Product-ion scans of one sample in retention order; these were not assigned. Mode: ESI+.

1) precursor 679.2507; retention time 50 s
365.137 100%; 337.106 59%; 366.141 24%; 338.110 11%

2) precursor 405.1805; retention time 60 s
217.076 100%; 245.070 77%; 263.082 53%; 199.066 44%; 235.087 42%; 227.062 10%; 181.054 9%; 218.078 8%
246.074 8%; 341.163 6%; 200.070 5%; 143.107 5%; 105.033 3%

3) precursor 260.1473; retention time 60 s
171.087 100%; 217.076 53%; 180.092 49%; 118.047 23%; 144.063 20%; 199.066 18%; 127.052 18%; 162.082 11%
235.089 11%; 125.097 8%; 153.068 7%; 143.108 7%; 144.995 6%; 107.087 6%

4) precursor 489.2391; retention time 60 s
329.128 100%; 311.117 37%; 205.039 23%; 217.076 19%; 330.132 18%; 187.030 13%; 223.050 7%; 312.119 6%
171.085 6%; 235.089 6%; 169.017 5%; 199.065 5%; 331.127 4%

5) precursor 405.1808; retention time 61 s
217.075 100%; 245.071 65%; 263.082 43%; 199.066 41%; 235.087 36%; 218.078 13%; 181.054 6%; 227.062 5%
341.166 3%; 191.059 3%; 359.171 3%

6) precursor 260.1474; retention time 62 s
171.087 100%; 217.074 84%; 180.090 50%; 125.096 28%; 118.047 27%; 144.061 25%; 143.110 22%; 235.087 22%
218.080 20%; 199.068 19%; 163.007 19%; 215.022 14%; 127.053 14%; 144.998 12%

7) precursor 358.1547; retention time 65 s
163.076 100%; 105.034 87%; 217.073 43%; 245.070 18%; 199.066 12%; 263.079 11%; 235.089 8%; 164.078 7%
215.035 7%; 233.071 6%; 181.057 5%; 146.008 5%; 231.054 5%

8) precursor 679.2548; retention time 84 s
365.138 100%; 337.107 51%; 366.142 22%; 338.111 9%

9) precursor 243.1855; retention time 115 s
102.092 100%; 123.117 31%; 84.079 17%; 81.070 14%; 128.108 13%; 215.028 7%; 105.036 6%; 103.093 5%
101.025 4%; 95.083 4%

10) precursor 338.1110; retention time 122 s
338.113 100%; 105.035 70%; 217.040 46%; 197.015 32%; 215.023 29%; 199.034 26%

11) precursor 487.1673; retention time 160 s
301.077 100%; 209.081 47%; 302.079 17%; 303.075 5%; 210.086 3%

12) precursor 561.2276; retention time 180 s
387.137 100%; 249.068 84%; 231.057 44%; 388.140 16%; 213.046 9%; 250.072 8%; 405.147 5%; 389.145 4%
232.061 4%; 337.109 4%

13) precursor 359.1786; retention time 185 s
235.089 100%; 217.077 76%; 163.078 26%; 199.067 24%; 105.034 21%; 233.072 10%; 181.055 8%; 218.082 7%
236.093 7%; 215.062 6%; 197.049 3%

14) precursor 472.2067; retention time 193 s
472.207 100%; 454.196 48%; 455.199 13%; 171.093 5%; 158.086 5%; 390.234 5%; 426.203 4%; 408.245 4%
456.196 4%; 409.246 2%

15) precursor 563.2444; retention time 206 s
319.111 100%; 301.100 36%; 263.084 21%; 320.114 14%; 245.073 12%; 563.243 6%; 302.104 6%; 247.096 5%
227.062 3%

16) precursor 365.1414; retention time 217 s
363.196 100%; 345.186 45%; 365.146 14%; 233.095 13%; 346.188 13%; 167.074 5%; 363.148 5%; 247.112 4%
289.159 4%; 301.100 3%; 349.204 3%

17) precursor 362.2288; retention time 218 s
345.185 100%; 163.077 74%; 105.035 49%; 233.095 28%; 346.187 21%; 167.073 13%; 154.124 12%; 289.160 11%
247.110 10%; 172.134 10%; 347.201 10%; 205.063 8%; 220.088 7%; 234.097 6%

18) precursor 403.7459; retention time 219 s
89.061 100%; 133.088 93%; 277.101 55%; 177.114 51%; 251.083 50%; 381.198 41%; 207.058 31%; 233.074 31%
240.115 26%; 381.704 22%; 105.034 21%; 249.120 21%; 218.103 19%; 321.127 18%

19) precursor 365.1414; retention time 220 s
365.140 100%; 349.202 38%; 363.198 32%; 347.195 23%; 105.035 16%; 345.183 15%; 107.049 15%; 243.103 14%
81.072 13%; 137.060 13%; 154.127 11%; 149.060 11%; 309.173 11%; 348.226 11%

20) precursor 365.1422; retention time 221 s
365.146 100%; 107.051 72%; 349.207 38%; 363.196 37%; 149.060 34%; 285.068 33%; 105.034 32%; 267.061 31%
215.026 30%; 257.086 25%; 265.081 23%; 229.059 22%; 258.087 20%; 197.013 19%

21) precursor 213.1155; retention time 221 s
105.035 100%; 149.062 52%; 95.051 10%; 106.039 9%; 150.066 7%; 77.040 6%

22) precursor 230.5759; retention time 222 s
105.036 100%; 215.027 78%; 149.062 58%; 197.016 49%; 179.005 28%; 160.994 13%; 95.050 12%; 106.039 10%
150.066 9%; 216.030 7%; 77.040 7%; 163.030 6%; 198.018 5%; 181.041 4%

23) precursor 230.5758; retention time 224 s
105.035 100%; 215.026 78%; 197.016 54%; 149.062 46%; 179.005 30%; 160.994 14%; 95.050 11%; 106.038 10%
150.066 9%; 77.040 8%; 216.030 6%; 163.031 6%; 198.020 5%; 117.004 3%

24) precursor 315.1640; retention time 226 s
149.062 100%; 105.035 36%; 223.079 16%; 237.095 13%; 150.066 12%; 211.078 12%; 199.079 10%; 279.143 6%
233.098 4%; 251.112 4%; 219.082 4%; 225.096 4%; 261.131 3%; 213.093 3%

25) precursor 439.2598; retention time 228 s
233.082 100%; 437.256 18%; 301.100 17%; 231.103 11%; 437.224 9%; 105.035 7%; 133.088 5%; 283.033 5%
89.060 5%; 234.085 5%; 149.064 4%; 319.114 4%; 247.090 3%; 239.003 3%

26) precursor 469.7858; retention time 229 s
133.088 100%; 89.061 94%; 177.115 63%; 261.112 38%; 467.266 35%; 144.079 33%; 233.080 31%; 277.099 20%
102.070 16%; 447.243 15%; 251.085 14%; 468.268 13%; 149.063 13%; 262.124 12%

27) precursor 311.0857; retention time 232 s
156.079 100%; 108.046 40%; 156.014 40%; 92.051 22%; 311.086 16%; 245.107 12%; 154.064 12%; 155.071 8%
173.061 8%; 218.027 8%; 157.082 7%; 230.083 5%; 141.056 4%; 110.061 4%

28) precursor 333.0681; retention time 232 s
149.062 100%; 105.035 27%; 150.064 12%; 333.067 11%; 215.026 8%; 209.071 4%; 331.214 4%; 197.013 4%
179.003 4%; 181.050 3%

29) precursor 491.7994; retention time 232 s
133.088 100%; 89.061 74%; 177.114 47%; 285.069 25%; 215.027 19%; 221.141 19%; 144.079 16%; 233.078 16%
283.159 15%; 102.071 14%; 277.099 14%; 489.276 14%; 281.173 12%; 124.084 10%

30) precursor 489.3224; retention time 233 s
89.061 100%; 133.087 100%; 233.082 57%; 177.115 46%; 303.147 44%; 144.081 36%; 281.177 31%; 469.249 30%
279.122 28%; 311.087 24%; 102.070 21%; 262.130 20%; 149.063 19%; 251.074 19%

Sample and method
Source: Homo sapiens
Mass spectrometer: maXis
Preparation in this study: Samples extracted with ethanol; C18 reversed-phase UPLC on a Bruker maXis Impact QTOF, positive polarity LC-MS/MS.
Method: C18 RP-UPLC maXis Impact positive mode
Material: oral cavity swab
Clinical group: healthy late preterm infant
Keywords: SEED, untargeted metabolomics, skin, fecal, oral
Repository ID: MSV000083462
